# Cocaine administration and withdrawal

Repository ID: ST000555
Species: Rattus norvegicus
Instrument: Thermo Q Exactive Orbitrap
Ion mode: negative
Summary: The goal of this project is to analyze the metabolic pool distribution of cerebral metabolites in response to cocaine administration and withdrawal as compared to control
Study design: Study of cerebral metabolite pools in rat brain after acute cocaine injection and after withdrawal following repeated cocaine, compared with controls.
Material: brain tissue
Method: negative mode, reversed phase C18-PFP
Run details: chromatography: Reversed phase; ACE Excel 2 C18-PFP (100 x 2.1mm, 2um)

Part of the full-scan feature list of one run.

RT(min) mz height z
3.93 692.5 1.0e4 -
3.93 809.5 9.7e3 -
3.93 897.4 8.7e3 1
3.93 483.3 7.4e3 1
3.94 781.7 7.0e3 1
3.95 852.3 1.4e4 1
3.95 543.8 1.3e4 -
3.96 907.0 3.3e4 1
3.96 636.9 1.3e4 -
3.96 787.5 8.5e3 -
3.96 544.5 7.0e3 -
3.97 975.4 1.3e4 -
3.97 981.0 1.2e4 1
3.97 629.7 1.2e4 -
3.97 849.4 7.6e3 -
3.97 411.3 7.2e3 -
3.97 991.8 7.2e3 -
3.97 974.8 3.0e4 -
3.97 730.9 2.4e4 1
3.97 265.0 1.8e4 1
3.97 980.7 1.3e4 -
3.97 584.5 1.2e4 1
3.98 670.3 1.3e4 -
3.98 458.3 6.3e3 -
3.99 274.2 1.9e4 1
3.99 242.2 1.8e4 1
3.99 834.0 7.4e3 1
4.00 834.4 1.1e4 1
4.00 967.0 9.3e3 -
4.01 444.2 1.7e4 1
4.01 896.7 8.4e3 -
4.01 298.2 8.1e3 -
4.01 895.9 7.7e3 -
4.01 862.8 1.9e4 -
4.01 646.8 1.1e4 -
4.01 850.3 9.9e3 1
4.02 806.7 8.4e3 -
4.03 574.5 2.0e4 1
4.03 392.4 1.8e4 1
4.03 791.3 1.6e4 -
